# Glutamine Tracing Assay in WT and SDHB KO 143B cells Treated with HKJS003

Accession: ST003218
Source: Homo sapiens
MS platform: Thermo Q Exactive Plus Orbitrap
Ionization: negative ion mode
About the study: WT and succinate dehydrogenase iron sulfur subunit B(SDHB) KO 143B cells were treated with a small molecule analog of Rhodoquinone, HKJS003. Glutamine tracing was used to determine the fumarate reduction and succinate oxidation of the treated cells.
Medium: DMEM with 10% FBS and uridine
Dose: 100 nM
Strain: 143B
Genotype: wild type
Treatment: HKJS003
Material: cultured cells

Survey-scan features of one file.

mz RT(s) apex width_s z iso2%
241.084 627 1.1e5 10 - -
185.046 627 1.0e5 7 - -
243.100 627 1.0e5 10 - -
237.089 627 9.8e4 10 - -
218.068 627 9.7e4 6 - -
239.105 627 9.7e4 10 - -
229.084 627 9.6e4 10 - -
143.036 627 8.9e4 7 - -
158.943 627 8.9e4 38 - -
230.068 627 8.7e4 9 - -
267.100 627 8.0e4 10 - -
180.077 627 7.5e4 7 - -
240.089 627 7.5e4 10 - -
190.062 627 7.0e4 7 - -
227.068 627 6.4e4 6 - -
244.084 627 6.3e4 12 - -
93.000 627 5.5e4 28 - -
269.116 627 5.5e4 10 - -
126.019 627 5.4e4 42 - -
266.116 627 5.4e4 6 - -
137.071 627 5.4e4 6 - -
257.116 627 5.3e4 12 - -
168.980 629 3.3e5 12 - -
90.932 629 7.5e4 49 - -
146.045 630 7.1e4 23 - -
216.853 633 2.6e5 61 - -
155.070 633 6.9e4 17 - -
103.998 633 5.9e4 32 - -
151.039 633 5.2e4 29 - -
338.067 635 6.7e4 11 - -
196.910 635 5.6e4 19 - -
180.989 635 5.4e4 19 - -
74.992 636 1.4e5 65 - -
350.861 636 9.7e4 32 - -
236.023 638 1.6e5 12 1 -
196.903 638 1.6e5 44 - -
273.883 638 1.4e5 36 1 -
266.901 639 1.5e5 10 - -
274.881 639 7.0e4 31 - -
176.941 639 6.2e4 29 - -
166.974 641 1.4e5 12 - -
138.030 641 9.5e4 6 - -
165.077 641 7.1e4 10 - -
135.019 641 5.7e4 9 - -
185.046 641 5.6e4 13 - -
177.041 641 5.2e4 6 - -
134.894 642 2.9e5 219 - -
88.987 642 1.1e5 19 - -
169.051 642 7.2e4 6 - -
155.035 642 6.2e4 18 - -
275.089 645 1.0e5 10 1 -
677.100 647 1.0e5 14 - -
310.584 647 1.0e5 11 2 -
621.179 648 4.6e5 11 - -
261.073 648 2.8e5 12 1 -
678.097 648 1.6e5 12 - -
679.094 648 1.4e5 12 1 -
672.083 648 1.3e5 12 - -
310.085 648 1.3e5 10 - -
307.578 648 1.2e5 12 - -
404.044 648 6.3e4 13 - -
273.002 648 5.7e4 12 - -
611.146 648 2.3e5 11 - -
673.080 648 2.0e5 12 - -
674.078 648 1.6e5 12 1 23
612.144 648 1.5e5 12 1 19
620.174 648 7.3e4 13 - -
409.061 648 5.9e4 13 - -
668.064 648 5.8e4 12 - -
115.014 649 1.0e5 4 - -
308.076 649 9.9e4 11 2 -
136.891 649 9.8e4 74 - -
193.073 649 8.2e4 13 - -
305.069 649 6.9e4 7 - -
149.035 649 6.8e4 7 - -
98.966 649 6.3e4 26 - -
141.030 649 6.1e4 12 - -
155.045 649 6.0e4 16 - -
183.138 649 5.4e4 13 - -
150.001 649 5.2e4 31 - -
229.046 650 1.8e5 12 1 -
138.970 651 1.2e5 29 - -
345.025 651 1.1e5 7 - -
372.985 652 1.3e5 8 - -
216.981 652 9.0e4 15 - -
89.013 652 8.1e4 10 - -
182.047 652 5.8e4 6 - -
275.018 652 3.7e5 22 1 2
252.915 652 1.1e5 10 - -
254.904 652 6.7e4 11 - -
174.937 654 4.1e5 12 - -
216.909 654 3.2e5 12 - -
194.936 654 2.1e5 13 - -
216.919 654 1.2e5 16 - -
550.937 654 9.1e4 17 - -
197.885 654 7.9e4 9 - -
484.967 654 6.0e4 15 - -
97.958 654 5.9e4 9 - -
374.943 654 5.5e4 13 - -
218.068 654 5.3e4 10 - -
98.955 655 4.2e5 12 - -
118.941 655 2.2e5 16 - -
259.840 655 2.1e5 6 - -
179.882 655 6.0e4 6 - -
504.930 657 3.6e5 15 1 17
402.995 657 1.4e5 16 - -
274.965 657 6.5e4 7 - -
162.893 657 6.2e4 81 - -
602.910 657 6.4e4 15 1 -
251.962 658 1.7e5 13 2 -
200.173 658 6.7e4 86 - -
184.954 658 6.4e4 13 - -
127.039 658 6.0e4 70 - -
112.011 658 5.4e4 16 - -
290.968 659 5.4e4 10 - -
300.011 660 5.5e4 18 - -
129.018 661 3.8e5 12 - -
177.022 661 2.9e5 12 - -
176.018 661 2.2e5 13 - -
132.028 661 1.4e5 12 - -
294.994 661 1.3e5 25 - -
87.035 661 6.0e4 10 - -
199.097 661 5.9e4 20 - -
113.014 662 1.1e5 20 - -
299.007 664 7.5e4 22 - -
372.971 664 7.1e4 23 - -
136.051 667 4.2e5 6 - -
107.037 668 7.2e4 6 - -
136.961 668 6.0e4 19 - -
360.971 670 3.1e5 22 1 -
168.990 670 9.7e4 19 - -
398.956 670 8.2e4 17 - -
458.949 670 7.1e4 22 - -
219.007 670 5.5e4 44 - -
482.976 671 2.0e5 15 - -
604.071 671 5.2e4 12 1 17
228.089 673 1.9e5 6 - -
225.089 673 1.7e5 6 - -
110.043 673 1.4e5 22 - -
185.046 673 1.1e5 19 - -
176.935 673 7.5e4 31 - -
251.968 673 6.5e4 8 - -
168.041 673 5.4e4 6 - -
504.945 673 5.2e4 24 - -
147.067 674 4.4e5 16 - -
90.008 674 4.4e5 20 - -
162.066 674 4.2e5 20 - -
108.019 674 4.1e5 20 - -
202.073 674 3.8e5 16 - -
93.008 674 3.7e5 19 - -
149.046 674 3.6e5 20 - -
187.062 674 3.6e5 19 - -
172.062 674 3.5e5 19 - -
177.077 674 3.3e5 19 - -
173.046 674 3.0e5 20 - -
198.078 674 2.9e5 19 - -
119.024 674 2.9e5 16 - -
116.024 674 2.6e5 19 - -
216.089 674 2.3e5 19 - -
214.073 674 2.3e5 16 - -
184.062 674 2.2e5 19 - -
138.066 674 2.1e5 20 - -
190.073 674 2.1e5 20 - -
210.078 674 2.1e5 16 - -
158.046 674 2.0e5 20 - -
150.030 674 1.9e5 20 - -
188.057 674 1.9e5 20 - -
117.020 674 1.9e5 10 - -
213.089 674 1.8e5 12 - -
134.071 674 1.8e5 20 - -
138.030 674 1.7e5 16 - -
135.030 674 1.7e5 17 - -
183.067 674 1.7e5 16 - -
212.094 674 1.6e5 20 - -
174.067 674 1.6e5 15 - -
94.003 674 1.5e5 19 - -
174.078 674 1.5e5 9 - -
178.061 674 1.5e5 20 - -
147.030 674 1.5e5 19 - -
158.035 674 1.5e5 10 - -
191.057 674 1.4e5 19 - -
160.062 674 1.4e5 20 - -
161.082 674 1.4e5 19 - -
200.057 674 1.4e5 16 - -
205.073 674 1.4e5 16 - -
159.030 674 1.3e5 16 - -
203.093 674 1.3e5 25 - -
199.062 674 1.3e5 15 - -
211.073 674 1.2e5 28 - -
76.003 674 1.2e5 19 - -
162.078 674 1.2e5 19 - -
115.014 674 1.2e5 25 - -
162.030 674 1.2e5 9 - -
176.057 674 1.2e5 15 - -
199.073 674 1.2e5 19 - -
89.013 674 1.1e5 6 - -
142.040 674 1.1e5 15 - -
176.046 674 1.1e5 19 - -
193.073 674 1.1e5 20 - -
169.051 674 1.1e5 7 - -
158.071 674 1.1e5 16 - -
165.077 674 1.1e5 17 - -
203.057 674 1.0e5 19 - -
481.978 674 1.0e5 18 - -
172.051 674 9.8e4 15 - -
177.041 674 9.6e4 19 - -
155.035 674 9.5e4 7 - -
137.046 674 9.3e4 20 - -
176.082 674 9.2e4 16 - -
104.024 674 9.1e4 20 - -
143.036 674 8.8e4 15 - -
189.041 674 8.5e4 13 - -
170.046 674 8.3e4 7 - -
188.094 674 8.2e4 19 - -
218.068 674 8.1e4 19 - -
84.019 674 8.0e4 19 - -
190.062 674 7.8e4 12 - -
246.100 674 7.6e4 7 - -
123.030 674 7.5e4 17 - -
215.093 674 7.3e4 17 - -
144.019 674 7.2e4 6 - -
217.073 674 7.2e4 15 - -
117.045 674 7.1e4 13 - -
207.088 674 7.1e4 15 - -
219.088 674 7.0e4 12 - -
192.077 674 6.6e4 7 - -
182.046 674 6.5e4 10 - -
215.068 674 6.4e4 6 - -
97.003 674 6.4e4 17 - -
155.045 674 6.3e4 20 - -
201.089 674 5.9e4 9 - -
94.040 674 5.9e4 19 - -
180.041 674 5.7e4 7 - -
84.027 674 5.6e4 16 - -
109.003 674 5.3e4 10 - -
96.044 674 5.2e4 35 - -
149.035 675 1.2e5 15 - -
95.060 675 6.0e4 13 - -
369.000 679 1.1e5 20 1 -
164.082 680 1.6e5 16 - -
156.056 680 1.6e5 19 - -
229.084 680 1.2e5 4 - -
239.105 680 9.3e4 8 - -
180.077 680 8.4e4 13 - -
227.105 680 7.0e4 4 - -
218.104 680 6.8e4 17 - -
259.095 680 5.7e4 8 - -
192.077 680 5.5e4 6 - -
227.069 680 5.4e4 6 - -
221.068 680 5.4e4 4 - -
151.039 680 5.3e4 25 - -
224.094 684 8.5e4 8 - -
168.041 684 7.1e4 6 - -
119.035 684 5.5e4 6 - -
197.040 686 5.6e4 6 - -
176.018 686 5.5e4 9 - -
375.038 687 4.3e5 42 - -
338.049 689 1.2e5 42 - -
231.089 689 5.6e4 4 - -
131.084 690 1.0e5 20 - -
98.966 690 6.3e4 28 - -
370.021 691 2.9e5 44 - -
401.993 691 8.1e4 42 - -
376.035 693 2.3e5 42 - -
343.066 693 1.5e5 44 - -
344.062 693 8.1e4 44 - -
371.017 693 7.9e4 41 - -
377.033 693 7.1e4 37 - -
422.088 693 6.4e4 10 1 -
225.089 694 1.8e5 7 - -
94.003 694 1.0e5 7 - -
172.070 694 7.3e4 19 - -
220.084 694 7.3e4 17 - -
99.008 694 5.4e4 44 - -
122.071 694 5.2e4 9 - -
188.057 700 2.2e5 9 - -
95.916 700 1.9e5 28 - -
117.020 700 1.6e5 12 - -
146.054 700 1.2e5 49 - -
156.056 700 1.2e5 51 - -
407.010 700 1.1e5 43 - -
155.036 700 1.0e5 45 - -
217.073 700 9.9e4 39 - -
172.051 700 9.1e4 13 - -
149.054 700 7.3e4 19 - -
159.893 700 7.2e4 73 - -
215.093 700 7.1e4 20 - -
182.047 700 7.1e4 12 - -
118.004 700 6.9e4 10 - -
117.045 700 6.8e4 10 - -
115.029 700 6.2e4 13 - -
212.057 700 6.2e4 13 - -
146.046 700 6.1e4 19 - -
207.088 700 5.9e4 13 - -
201.089 700 5.6e4 15 - -
197.082 700 5.3e4 22 - -
135.038 700 5.3e4 6 - -
218.068 702 7.1e4 7 - -
147.055 702 6.4e4 16 - -
218.104 702 5.9e4 38 - -
93.000 702 5.8e4 73 - -
132.039 702 5.5e4 13 - -
158.054 702 5.5e4 12 - -
143.915 703 1.5e5 129 - -
162.893 703 9.9e4 191 - -
123.038 703 5.9e4 6 - -
408.007 705 7.5e4 36 - -
129.018 705 6.1e4 17 - -
141.066 706 5.5e4 36 - -
90.026 707 5.5e4 17 - -
95.060 707 5.5e4 10 - -
160.892 710 6.9e4 104 - -
579.028 711 3.7e5 12 1 6
117.019 712 1.4e5 6 - -
156.894 713 6.5e4 25 - -
129.030 713 6.1e4 33 - -
136.961 713 6.0e4 30 - -
140.034 713 5.6e4 30 - -
127.039 715 6.3e4 80 - -
521.984 715 6.2e4 20 - -
274.881 715 5.6e4 91 - -
201.089 715 5.2e4 7 - -
211.134 715 5.2e4 13 - -
158.046 716 1.9e5 46 - -
158.035 716 1.2e5 29 - -
135.019 716 1.2e5 41 - -
203.057 716 1.1e5 41 - -
177.041 716 1.0e5 29 - -
115.029 716 8.2e4 29 - -
149.054 716 8.1e4 28 - -
147.055 716 7.4e4 19 - -
118.004 716 7.3e4 28 - -
189.041 716 6.5e4 30 - -
146.046 716 6.4e4 17 - -
117.045 716 5.9e4 28 - -
197.082 716 5.2e4 12 - -
93.008 718 4.2e5 39 - -
161.046 718 3.2e5 51 - -
117.020 718 2.1e5 7 - -
200.094 718 1.8e5 25 - -
205.073 718 1.7e5 16 - -
135.030 718 1.6e5 41 - -
203.093 718 1.6e5 46 - -
160.062 718 1.5e5 41 - -
147.030 718 1.5e5 41 - -
176.046 718 1.4e5 25 - -
164.082 718 1.3e5 26 - -
132.019 718 1.3e5 29 - -
204.089 718 1.3e5 28 - -
159.030 718 1.2e5 49 - -
158.072 718 1.2e5 44 - -
142.040 718 1.2e5 35 - -
137.046 718 1.1e5 41 - -
176.057 718 1.1e5 29 - -
191.093 718 1.1e5 28 - -
211.073 718 1.1e5 46 - -
158.943 718 1.0e5 74 - -
162.030 718 9.5e4 41 - -
170.046 718 9.4e4 39 - -
182.047 718 9.1e4 22 - -
79.029 718 8.7e4 26 - -
143.036 718 8.5e4 16 - -
185.046 718 8.4e4 41 - -
104.024 718 8.3e4 10 - -
148.062 718 8.3e4 46 - -
123.030 718 8.1e4 39 - -
180.077 718 8.0e4 45 - -
84.019 718 8.0e4 32 - -
187.073 718 7.9e4 19 - -
218.068 718 7.7e4 28 - -
188.094 718 7.5e4 36 - -
132.039 718 7.3e4 30 - -
219.088 718 7.2e4 39 - -
212.057 718 7.1e4 29 - -
158.054 718 7.1e4 20 - -
109.003 718 6.6e4 10 - -
207.088 718 6.6e4 29 - -
192.077 718 6.4e4 33 - -
140.965 718 6.4e4 46 - -
119.035 718 6.3e4 13 - -
182.056 718 6.2e4 10 - -
144.019 718 6.1e4 20 - -
215.068 718 5.7e4 9 - -
178.073 718 5.4e4 28 - -
174.041 718 5.2e4 16 - -
137.071 718 5.2e4 26 - -
76.003 719 1.3e5 23 - -
168.041 719 6.6e4 28 - -
97.003 719 6.2e4 29 - -
90.026 719 5.3e4 28 - -
122.966 722 6.2e4 67 - -
180.957 723 9.8e4 35 - -
350.861 723 7.7e4 89 - -
160.070 723 5.6e4 15 - -
96.044 723 5.3e4 22 - -
149.082 723 5.3e4 13 - -
74.992 725 2.3e5 102 - -
273.884 725 1.5e5 80 - -
136.961 726 6.2e4 12 - -
150.001 728 5.3e4 40 - -
